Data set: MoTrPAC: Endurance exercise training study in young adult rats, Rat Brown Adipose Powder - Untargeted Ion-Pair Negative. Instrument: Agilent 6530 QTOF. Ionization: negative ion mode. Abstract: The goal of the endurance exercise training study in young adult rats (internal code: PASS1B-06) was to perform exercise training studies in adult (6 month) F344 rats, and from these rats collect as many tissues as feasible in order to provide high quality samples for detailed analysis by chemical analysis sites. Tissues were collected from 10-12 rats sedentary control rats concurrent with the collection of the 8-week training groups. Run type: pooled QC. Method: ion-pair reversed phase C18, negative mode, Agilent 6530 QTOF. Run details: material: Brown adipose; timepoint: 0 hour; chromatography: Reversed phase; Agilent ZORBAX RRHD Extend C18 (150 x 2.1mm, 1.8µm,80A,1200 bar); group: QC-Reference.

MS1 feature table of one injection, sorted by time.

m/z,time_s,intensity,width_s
600.960,455,3.3e3,9
435.088,455,3.1e3,9
497.004,456,4.0e3,12
277.182,456,2.8e3,27
476.141,456,2.4e3,23
131.946,457,4.6e3,25
564.981,457,2.6e3,12
518.961,457,2.4e3,6
78.960,457,2.2e3,15
438.974,457,2.1e3,8
551.030,457,1.9e3,31
200.956,457,1.9e3,8
654.992,457,1.9e3,16
525.948,457,1.8e3,19
456.996,458,6.4e3,52
424.002,458,3.4e3,14
358.951,458,3.1e3,7
484.981,458,2.2e3,11
581.990,458,2.1e3,13
576.938,458,2.1e3,15
520.964,458,1.9e3,14
372.172,459,6.1e3,17
484.975,459,2.6e3,16
300.991,459,2.2e3,10
392.140,459,2.2e3,20
128.951,459,2.1e3,27
441.033,459,1.9e3,13
440.970,460,5.8e3,19
400.980,460,5.4e3,53
215.186,460,3.7e3,20
343.033,460,3.5e3,11
374.931,460,2.3e3,9
188.018,460,2.2e3,20
627.011,460,2.1e3,8
506.993,460,1.9e3,9
432.958,460,1.9e3,17
402.981,460,1.9e3,24
133.925,460,1.8e3,34
115.921,461,6.2e3,35
464.991,461,3.7e3,12
382.013,461,3.6e3,16
382.991,461,3.6e3,12
669.006,461,3.0e3,7
460.192,461,2.9e3,14
358.960,461,2.8e3,12
415.001,461,2.4e3,7
325.018,461,2.1e3,9
616.934,461,2.0e3,9
554.149,461,1.8e3,17
454.174,462,6.1e3,15
390.145,462,4.6e3,22
622.975,462,4.2e3,15
318.979,462,3.4e3,15
518.954,462,3.3e3,12
215.922,462,3.3e3,40
345.016,462,3.0e3,13
103.041,462,2.4e3,21
686.974,462,2.2e3,12
549.028,462,2.2e3,11
520.974,462,2.1e3,8
578.167,462,2.1e3,11
710.993,462,2.1e3,11
446.963,462,2.0e3,9
201.907,462,1.9e3,15
210.930,462,1.8e3,15
492.941,462,1.7e3,10
347.013,463,6.0e3,15
511.018,463,4.7e3,14
378.188,463,4.4e3,15
562.986,463,4.3e3,36
545.014,463,4.0e3,35
604.973,463,3.7e3,15
628.991,463,3.5e3,16
558.960,463,2.9e3,31
593.020,463,2.5e3,12
467.025,463,2.3e3,9
424.994,463,1.9e3,10
722.951,463,1.8e3,33
176.989,464,5.7e3,14
1062.019,464,5.6e3,3
223.021,464,5.4e3,15
536.177,464,4.3e3,13
957.969,464,4.3e3,6
472.147,464,3.9e3,15
258.993,464,3.8e3,16
429.016,464,3.7e3,11
669.000,464,3.0e3,6
185.045,464,3.0e3,14
299.161,464,2.9e3,17
119.036,464,2.5e3,45
582.963,464,2.3e3,9
588.007,464,2.2e3,14
574.951,464,2.0e3,7
700.932,464,1.8e3,8
469.029,465,6.7e3,28
546.991,465,4.5e3,11
680.962,465,2.4e3,15
704.975,465,2.1e3,11
359.031,465,2.1e3,17
410.989,465,2.1e3,16
428.944,465,1.7e3,8
496.163,465,1.7e3,9
538.998,466,3.3e3,15
589.979,466,2.6e3,17
300.986,466,2.4e3,14
490.157,466,2.4e3,13
746.963,466,1.9e3,16
494.929,466,1.8e3,6
507.977,467,4.4e3,16
483.965,467,3.9e3,21
457.150,467,2.8e3,16
401.959,467,2.3e3,18
419.958,467,2.1e3,14
261.967,467,1.8e3,12
375.147,467,1.8e3,16
475.126,467,1.7e3,12
425.973,468,5.4e3,18
301.982,468,5.4e3,14
343.971,468,3.7e3,18
465.988,468,3.5e3,24
519.934,468,2.5e3,8
501.960,468,2.4e3,21
485.957,468,2.0e3,11
428.948,468,2.0e3,8
381.164,468,1.9e3,15
583.961,468,1.8e3,10
383.984,469,4.9e3,29
393.119,470,2.6e3,16
510.946,470,2.4e3,18
300.007,470,2.1e3,6
427.013,475,3.6e3,7
423.971,475,2.9e3,5
502.999,475,2.5e3,7
669.046,476,6.8e3,5
337.045,476,4.8e3,5
405.030,476,4.0e3,7
429.988,476,3.7e3,7
420.997,476,3.6e3,7
422.954,476,2.9e3,6
386.023,476,2.8e3,6
754.024,476,2.7e3,6
662.942,476,2.2e3,10
993.082,476,2.0e3,5
492.983,477,5.1e3,7
577.961,477,3.7e3,7
486.965,477,3.1e3,8
748.005,477,1.8e3,5
386.958,478,2.0e3,31
571.942,478,1.8e3,9
509.015,478,1.8e3,8
432.017,483,5.7e3,7
410.035,483,2.6e3,6
671.075,483,2.2e3,8
686.086,483,1.9e3,6
732.079,483,1.8e3,6
710.098,484,5.3e3,6
695.087,484,3.8e3,6
725.109,484,2.6e3,6
447.028,485,4.1e3,8
243.899,487,3.3e3,38
222.952,489,5.1e3,44
565.837,490,2.2e3,33
735.792,493,2.1e3,24
240.924,493,1.8e3,12
650.814,494,2.1e3,28
316.921,502,2.1e3,28
231.943,503,2.0e3,24
571.854,506,2.1e3,12
480.859,507,1.8e3,33
486.876,508,2.2e3,24
395.881,508,1.8e3,25
358.198,509,2.7e3,14
401.898,509,2.5e3,25
685.965,511,3.3e3,14
679.949,512,2.4e3,11
794.061,513,6.5e3,7
360.072,513,5.0e3,6
1169.123,513,3.6e3,7
879.038,513,3.2e3,8
532.042,513,2.2e3,10
535.019,513,2.1e3,8
813.071,513,1.8e3,7
565.166,514,7.3e3,6
885.056,514,5.5e3,7
1055.201,514,5.3e3,6
513.036,514,5.3e3,8
510.061,514,5.3e3,7
1078.134,514,4.5e3,6
444.027,514,4.2e3,9
504.045,514,4.1e3,8
450.041,514,3.9e3,7
507.020,514,3.7e3,6
1011.310,514,3.6e3,11
461.998,514,3.4e3,7
793.044,514,3.3e3,6
707.136,514,2.9e3,6
1077.183,514,2.8e3,6
730.120,514,2.7e3,6
78.960,514,2.6e3,6
791.088,514,2.5e3,6
